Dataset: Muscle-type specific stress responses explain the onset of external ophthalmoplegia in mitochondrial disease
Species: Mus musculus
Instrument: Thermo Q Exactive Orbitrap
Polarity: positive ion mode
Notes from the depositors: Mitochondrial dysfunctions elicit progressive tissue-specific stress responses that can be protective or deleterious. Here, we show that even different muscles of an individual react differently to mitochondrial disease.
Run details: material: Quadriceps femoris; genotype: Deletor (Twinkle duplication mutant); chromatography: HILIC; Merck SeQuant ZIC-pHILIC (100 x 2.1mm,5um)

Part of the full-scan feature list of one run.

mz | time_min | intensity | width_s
132.102 | 6.86 | 1.0e8 | 15
86.097 | 6.86 | 1.7e7 | 15
137.046 | 6.88 | 4.3e7 | 5
118.086 | 6.90 | 5.0e8 | 16
119.090 | 6.90 | 2.9e7 | 15
140.068 | 6.90 | 2.7e6 | 14
332.164 | 6.92 | 4.6e6 | 29
59.073 | 6.92 | 2.7e6 | 15
118.090 | 6.94 | 2.9e6 | 14
118.082 | 6.96 | 3.7e6 | 14
313.052 | 7.00 | 3.5e6 | 22
137.046 | 7.04 | 2.6e8 | 8
150.059 | 7.04 | 9.0e7 | 6
291.070 | 7.08 | 3.7e7 | 20
537.169 | 7.08 | 1.4e7 | 13
174.185 | 7.08 | 1.3e7 | 27
559.151 | 7.08 | 6.0e6 | 14
138.043 | 7.08 | 5.3e6 | 9
309.042 | 7.08 | 2.8e6 | 26
248.150 | 7.10 | 1.6e8 | 17
269.088 | 7.10 | 1.4e8 | 16
133.032 | 7.10 | 3.9e7 | 14
104.053 | 7.10 | 6.4e6 | 8
418.139 | 7.10 | 4.2e6 | 13
308.048 | 7.10 | 4.2e6 | 24
575.125 | 7.10 | 3.3e6 | 16
83.060 | 7.13 | 5.6e6 | 16
104.071 | 7.13 | 4.7e6 | 15
74.097 | 7.13 | 3.8e6 | 14
307.044 | 7.15 | 4.0e7 | 27
249.153 | 7.15 | 1.8e7 | 17
164.092 | 7.21 | 1.3e7 | 21
123.055 | 7.25 | 3.0e6 | 42
227.114 | 7.25 | 2.8e6 | 28
83.060 | 7.27 | 5.3e6 | 18
74.097 | 7.27 | 3.8e6 | 10
114.066 | 7.37 | 6.4e6 | 5
123.055 | 7.37 | 3.8e6 | 13
157.061 | 7.41 | 6.1e6 | 14
139.050 | 7.48 | 1.5e7 | 13
138.055 | 7.50 | 5.7e7 | 13
205.097 | 7.50 | 2.5e7 | 14
188.071 | 7.50 | 1.7e7 | 13
58.065 | 7.56 | 3.2e6 | 6
201.053 | 7.58 | 8.8e6 | 13
58.065 | 7.64 | 6.9e6 | 5
224.113 | 7.66 | 3.7e6 | 19
58.065 | 7.72 | 8.5e6 | 8
78.956 | 7.74 | 2.8e6 | 13
116.107 | 7.76 | 9.7e7 | 14
104.071 | 7.76 | 1.1e7 | 5
58.065 | 7.76 | 9.7e6 | 4
117.110 | 7.76 | 6.5e6 | 13
83.060 | 7.76 | 4.8e6 | 21
74.097 | 7.76 | 3.2e6 | 32
114.066 | 7.76 | 2.7e6 | 11
94.930 | 7.82 | 7.4e6 | 9
244.093 | 7.85 | 1.4e7 | 13
282.049 | 7.85 | 9.0e6 | 14
58.065 | 7.85 | 5.8e6 | 6
112.051 | 7.85 | 4.2e6 | 12
173.092 | 7.85 | 3.0e6 | 16
104.071 | 7.91 | 5.9e7 | 5
83.060 | 7.91 | 4.5e6 | 33
104.071 | 7.93 | 3.6e7 | 9
160.902 | 7.99 | 7.5e6 | 50
212.095 | 8.01 | 3.1e7 | 22
72.081 | 8.01 | 1.8e7 | 7
171.113 | 8.01 | 4.9e6 | 124
194.085 | 8.01 | 2.8e6 | 20
72.081 | 8.03 | 3.0e7 | 4
118.086 | 8.07 | 1.4e8 | 11
119.090 | 8.07 | 7.4e6 | 11
130.086 | 8.11 | 1.1e7 | 6
72.081 | 8.13 | 3.7e7 | 6
250.051 | 8.17 | 5.8e6 | 54
104.071 | 8.28 | 3.2e6 | 13
74.097 | 8.30 | 3.2e6 | 8
176.875 | 8.34 | 6.9e7 | 16
170.093 | 8.34 | 2.8e7 | 7
160.097 | 8.34 | 1.7e7 | 5
116.071 | 8.34 | 9.7e6 | 4
160.097 | 8.40 | 2.3e7 | 8
94.930 | 8.42 | 2.9e7 | 7
282.120 | 8.42 | 3.9e6 | 13
83.060 | 8.44 | 3.9e6 | 14
262.129 | 8.46 | 3.1e6 | 12
116.071 | 8.50 | 5.0e8 | 13
176.876 | 8.50 | 1.0e8 | 13
117.074 | 8.50 | 2.8e7 | 13
70.065 | 8.52 | 3.6e7 | 5
267.138 | 8.57 | 4.1e6 | 10
116.067 | 8.57 | 3.2e6 | 3
116.074 | 8.57 | 2.9e6 | 13
70.065 | 8.59 | 3.1e7 | 13
229.155 | 8.69 | 1.8e8 | 10
314.788 | 8.69 | 1.1e7 | 36
176.875 | 8.71 | 1.6e8 | 29
178.874 | 8.71 | 3.6e7 | 37
83.060 | 8.71 | 4.7e6 | 7
104.071 | 8.71 | 4.0e6 | 12
136.076 | 8.73 | 3.4e6 | 7
182.081 | 8.77 | 2.8e7 | 10
161.092 | 8.77 | 4.9e6 | 8
295.949 | 8.77 | 4.2e6 | 12
165.055 | 8.77 | 3.7e6 | 10
160.133 | 8.83 | 4.1e8 | 5
94.930 | 8.83 | 8.4e7 | 27
96.928 | 8.83 | 1.2e7 | 20
276.832 | 8.83 | 8.9e6 | 30
83.060 | 8.83 | 6.8e6 | 8
162.122 | 8.83 | 6.4e6 | 14
90.091 | 8.83 | 5.3e6 | 12
74.097 | 8.83 | 4.7e6 | 19
162.169 | 8.83 | 3.9e6 | 12
316.786 | 8.83 | 3.8e6 | 37
114.066 | 8.83 | 3.6e6 | 80
138.920 | 8.83 | 3.3e6 | 41
232.842 | 8.85 | 1.2e7 | 33
376.788 | 8.85 | 6.8e6 | 27
476.745 | 8.85 | 4.4e6 | 21
234.840 | 8.85 | 4.3e6 | 26
130.159 | 8.85 | 4.0e6 | 24
338.832 | 8.85 | 3.2e6 | 33
278.830 | 8.85 | 3.1e6 | 29
414.744 | 8.85 | 2.9e6 | 24
162.113 | 8.87 | 2.7e9 | 13
58.065 | 8.87 | 1.2e7 | 12
163.110 | 8.87 | 1.1e7 | 12
160.127 | 8.87 | 5.7e6 | 12
162.118 | 8.90 | 1.4e7 | 14
160.133 | 8.92 | 7.1e8 | 9
162.120 | 8.92 | 1.8e7 | 14
79.990 | 8.92 | 3.3e6 | 34
59.073 | 8.92 | 3.3e6 | 12
162.100 | 8.92 | 2.8e6 | 13
146.118 | 8.94 | 9.1e7 | 6
162.167 | 8.94 | 6.3e6 | 14
162.124 | 8.94 | 3.8e6 | 13
60.081 | 8.94 | 3.3e6 | 13
112.896 | 8.96 | 9.8e6 | 6
250.808 | 8.98 | 4.7e6 | 22
114.893 | 9.00 | 4.2e6 | 8
357.213 | 9.06 | 3.0e7 | 14
175.108 | 9.06 | 1.1e7 | 8
262.129 | 9.10 | 3.0e7 | 12
104.071 | 9.12 | 3.0e6 | 3
112.896 | 9.14 | 2.7e7 | 10
74.097 | 9.14 | 3.2e6 | 8
114.893 | 9.16 | 8.8e6 | 13
385.129 | 9.16 | 3.7e6 | 13
188.826 | 9.16 | 3.6e6 | 12
260.761 | 9.16 | 3.0e6 | 11
336.691 | 9.16 | 2.7e6 | 9
168.862 | 9.18 | 5.3e6 | 22
186.828 | 9.18 | 4.7e6 | 12
242.795 | 9.18 | 4.0e6 | 15
262.758 | 9.18 | 3.6e6 | 9
104.071 | 9.18 | 3.6e6 | 15
244.792 | 9.18 | 3.6e6 | 15
94.930 | 9.27 | 5.6e7 | 24
248.113 | 9.27 | 1.6e7 | 10
118.086 | 9.27 | 8.6e6 | 23
74.097 | 9.27 | 4.3e6 | 12
79.990 | 9.27 | 3.0e6 | 30
232.842 | 9.29 | 1.1e7 | 12
314.788 | 9.29 | 1.1e7 | 9
476.744 | 9.29 | 3.3e6 | 9
276.832 | 9.31 | 7.9e6 | 12
376.788 | 9.31 | 5.9e6 | 9
234.840 | 9.31 | 3.1e6 | 12
83.060 | 9.37 | 5.2e6 | 33
96.068 | 9.37 | 3.4e6 | 5
197.140 | 9.39 | 4.4e6 | 16
516.954 | 9.39 | 3.9e6 | 14
317.042 | 9.41 | 4.4e7 | 14
212.103 | 9.41 | 4.1e7 | 16
170.093 | 9.41 | 2.2e7 | 15
242.127 | 9.41 | 1.7e7 | 14
354.997 | 9.41 | 1.1e7 | 14
595.120 | 9.41 | 7.0e6 | 9
168.113 | 9.41 | 4.7e6 | 15
454.954 | 9.41 | 4.4e6 | 14
323.076 | 9.41 | 3.4e6 | 13
241.130 | 9.43 | 1.3e9 | 14
121.069 | 9.43 | 8.2e7 | 10
285.120 | 9.43 | 2.9e7 | 10
121.570 | 9.43 | 8.8e6 | 14
416.998 | 9.43 | 6.4e6 | 14
224.103 | 9.43 | 2.8e6 | 15
279.086 | 9.45 | 7.8e7 | 13
519.208 | 9.45 | 8.0e6 | 8
557.164 | 9.45 | 7.6e6 | 9
481.252 | 9.45 | 7.1e6 | 8
96.068 | 9.45 | 3.1e6 | 8
276.192 | 9.54 | 2.5e7 | 10
212.095 | 9.58 | 1.9e7 | 41
120.066 | 9.60 | 4.5e7 | 10
250.051 | 9.60 | 8.1e6 | 19
74.060 | 9.60 | 5.5e6 | 10
